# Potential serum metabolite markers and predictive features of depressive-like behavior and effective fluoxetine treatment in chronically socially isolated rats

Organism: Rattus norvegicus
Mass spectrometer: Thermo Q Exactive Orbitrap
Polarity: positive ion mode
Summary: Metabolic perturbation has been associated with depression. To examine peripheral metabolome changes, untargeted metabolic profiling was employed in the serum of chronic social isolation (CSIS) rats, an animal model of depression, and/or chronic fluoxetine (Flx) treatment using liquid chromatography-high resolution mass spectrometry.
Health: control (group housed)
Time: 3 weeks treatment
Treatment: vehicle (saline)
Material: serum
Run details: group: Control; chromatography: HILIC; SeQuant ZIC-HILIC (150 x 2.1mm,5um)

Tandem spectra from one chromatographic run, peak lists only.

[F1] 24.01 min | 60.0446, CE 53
<pre>
60.0449(229)
60.0561(999)
60.0813(278)
</pre>

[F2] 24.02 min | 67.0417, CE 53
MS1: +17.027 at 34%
<pre>
52.3255(980)
58.9048(999)
</pre>

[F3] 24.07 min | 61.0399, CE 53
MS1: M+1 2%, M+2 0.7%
<pre>
53.4236(19)
61.0401(999)
</pre>

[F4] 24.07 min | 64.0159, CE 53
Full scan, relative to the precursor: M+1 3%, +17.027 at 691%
<pre>
62.5325(876)
64.0189(999)
</pre>

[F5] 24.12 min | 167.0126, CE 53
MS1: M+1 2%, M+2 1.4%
<pre>
90.0351(955)
117.0215(990)
128.1399(999)
</pre>

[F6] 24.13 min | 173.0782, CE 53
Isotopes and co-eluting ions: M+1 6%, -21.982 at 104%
<pre>
50.3698(607)
64.1541(514)
66.2327(560)
72.6229(618)
74.5180(669)
86.0965(999)
102.8014(576)
168.6185(743)
</pre>

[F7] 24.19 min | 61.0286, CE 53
<pre>
50.1773(123)
59.3131(122)
61.0290(999)
</pre>

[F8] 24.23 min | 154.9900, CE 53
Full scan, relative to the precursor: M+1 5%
<pre>
50.4615(807)
54.3304(543)
57.6325(706)
59.5769(586)
72.9373(999)
91.1685(922)
114.0918(816)
130.7617(714)
</pre>

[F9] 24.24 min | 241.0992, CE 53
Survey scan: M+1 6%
<pre>
55.0188(160)
126.8542(207)
127.0126(999)
128.0162(954)
</pre>

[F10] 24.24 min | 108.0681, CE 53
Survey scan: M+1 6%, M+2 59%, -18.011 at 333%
<pre>
54.2093(999)
56.5596(974)
</pre>

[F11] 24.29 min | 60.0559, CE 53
<pre>
60.0449(248)
60.0561(999)
60.0812(292)
</pre>

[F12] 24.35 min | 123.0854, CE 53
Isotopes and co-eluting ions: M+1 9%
<pre>
56.9072(269)
59.9510(333)
72.9084(255)
80.0496(507)
96.0447(999)
</pre>

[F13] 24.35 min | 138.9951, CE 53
<pre>
56.7591(899)
79.4180(779)
86.1917(766)
92.1396(833)
123.1208(999)
</pre>

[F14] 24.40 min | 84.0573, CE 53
<pre>
56.0500(999)
59.0826(259)
69.9241(323)
</pre>

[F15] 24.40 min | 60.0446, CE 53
<pre>
60.0449(260)
60.0561(999)
60.0813(319)
</pre>

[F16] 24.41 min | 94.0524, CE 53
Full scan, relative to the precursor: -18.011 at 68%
<pre>
50.7360(987)
63.1095(952)
66.6778(874)
91.5918(999)
</pre>

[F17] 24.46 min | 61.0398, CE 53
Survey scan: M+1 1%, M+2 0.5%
<pre>
51.4170(16)
61.0401(999)
</pre>

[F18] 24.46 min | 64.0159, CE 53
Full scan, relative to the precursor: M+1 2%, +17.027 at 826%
<pre>
58.1983(999)
</pre>

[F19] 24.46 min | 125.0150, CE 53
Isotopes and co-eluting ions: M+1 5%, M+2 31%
<pre>
109.0762(412)
125.0157(999)
</pre>

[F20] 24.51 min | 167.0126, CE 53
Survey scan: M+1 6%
<pre>
60.8476(958)
73.5295(739)
90.1917(781)
124.2957(999)
161.8957(997)
</pre>

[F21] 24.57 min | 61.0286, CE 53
<pre>
53.2261(130)
57.9109(127)
61.0289(999)
</pre>

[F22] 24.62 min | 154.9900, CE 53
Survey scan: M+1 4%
<pre>
72.9375(999)
79.8941(581)
114.0924(721)
</pre>

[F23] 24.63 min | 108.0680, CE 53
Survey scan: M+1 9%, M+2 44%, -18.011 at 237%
<pre>
50.9285(916)
91.6239(937)
98.5230(999)
</pre>

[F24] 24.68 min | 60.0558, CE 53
<pre>
60.0449(260)
60.0561(999)
60.0813(365)
</pre>

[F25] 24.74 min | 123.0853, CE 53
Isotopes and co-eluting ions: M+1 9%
<pre>
60.0922(225)
80.0497(690)
96.0448(999)
96.0724(256)
</pre>

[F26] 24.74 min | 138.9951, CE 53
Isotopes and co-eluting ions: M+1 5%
<pre>
50.7451(924)
60.2664(854)
117.7447(999)
</pre>

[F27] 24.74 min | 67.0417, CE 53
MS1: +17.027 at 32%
<pre>
52.5079(999)
52.8105(914)
</pre>

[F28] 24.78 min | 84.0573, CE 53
<pre>
56.0500(999)
74.0966(522)
</pre>

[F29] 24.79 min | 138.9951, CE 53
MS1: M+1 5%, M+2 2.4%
<pre>
57.9355(930)
70.0731(732)
97.9770(871)
102.9982(999)
</pre>

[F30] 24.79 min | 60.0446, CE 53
<pre>
60.0449(229)
60.0561(999)
60.0813(303)
</pre>

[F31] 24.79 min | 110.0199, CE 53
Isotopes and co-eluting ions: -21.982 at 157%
<pre>
63.1596(729)
63.1820(999)
64.4289(829)
67.7233(911)
71.6958(841)
74.0857(741)
100.2539(901)
106.3339(916)
107.6381(805)
</pre>

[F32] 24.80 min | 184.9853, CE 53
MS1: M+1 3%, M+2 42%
<pre>
69.9434(808)
71.0935(690)
135.8954(889)
162.1239(999)
</pre>

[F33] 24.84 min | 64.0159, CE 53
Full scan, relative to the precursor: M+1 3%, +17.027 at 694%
<pre>
50.6006(737)
51.6723(741)
64.0188(999)
</pre>

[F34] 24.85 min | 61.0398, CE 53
<pre>
50.3590(18)
61.0401(999)
</pre>

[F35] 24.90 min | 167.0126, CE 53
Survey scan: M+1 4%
<pre>
65.8844(616)
70.1031(582)
82.0566(672)
84.9600(999)
</pre>

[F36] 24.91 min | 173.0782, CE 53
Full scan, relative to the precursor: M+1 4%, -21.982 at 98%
<pre>
56.8976(785)
75.1040(843)
86.0967(894)
91.9495(999)
</pre>

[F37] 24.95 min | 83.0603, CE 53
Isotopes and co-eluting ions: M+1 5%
<pre>
74.0968(476)
83.0606(999)
</pre>

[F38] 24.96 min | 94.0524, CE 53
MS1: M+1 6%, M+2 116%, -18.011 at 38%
<pre>
54.0344(870)
64.9708(999)
68.9854(972)
71.0284(813)
</pre>

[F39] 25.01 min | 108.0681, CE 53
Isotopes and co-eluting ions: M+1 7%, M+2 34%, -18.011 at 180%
<pre>
67.0915(797)
91.9492(999)
</pre>

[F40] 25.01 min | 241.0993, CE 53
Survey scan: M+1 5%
<pre>
70.0191(214)
127.0125(999)
128.0161(982)
129.0659(331)
156.0328(252)
</pre>

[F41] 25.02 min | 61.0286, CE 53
<pre>
56.2392(138)
56.2423(123)
58.7451(124)
61.0288(999)
</pre>

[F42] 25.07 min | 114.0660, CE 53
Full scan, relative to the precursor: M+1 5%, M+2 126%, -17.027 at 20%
<pre>
71.2045(186)
114.0666(999)
</pre>

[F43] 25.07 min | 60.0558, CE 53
<pre>
60.0449(238)
60.0561(999)
60.0813(344)
</pre>

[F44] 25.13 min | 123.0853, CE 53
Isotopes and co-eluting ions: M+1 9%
<pre>
57.1568(288)
63.5409(276)
63.7258(248)
68.0544(307)
74.1129(306)
80.0499(999)
95.3433(285)
96.0450(693)
</pre>

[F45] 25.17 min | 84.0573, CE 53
<pre>
55.0021(258)
56.0500(999)
</pre>

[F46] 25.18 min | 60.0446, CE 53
<pre>
60.0449(261)
60.0561(999)
60.0813(336)
</pre>

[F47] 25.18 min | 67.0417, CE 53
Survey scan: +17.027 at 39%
<pre>
62.7776(999)
</pre>

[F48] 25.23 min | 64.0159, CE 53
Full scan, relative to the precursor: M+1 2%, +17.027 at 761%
<pre>
51.6524(999)
64.0188(946)
</pre>

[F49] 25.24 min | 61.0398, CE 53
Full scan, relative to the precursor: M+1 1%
<pre>
51.6980(19)
53.0788(19)
55.2403(18)
58.3630(17)
61.0401(999)
</pre>

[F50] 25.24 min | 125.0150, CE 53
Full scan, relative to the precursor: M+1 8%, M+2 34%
<pre>
56.0497(457)
125.0158(999)
</pre>

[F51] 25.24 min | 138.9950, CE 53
<pre>
54.2670(739)
65.2454(919)
99.3152(999)
111.0013(990)
</pre>
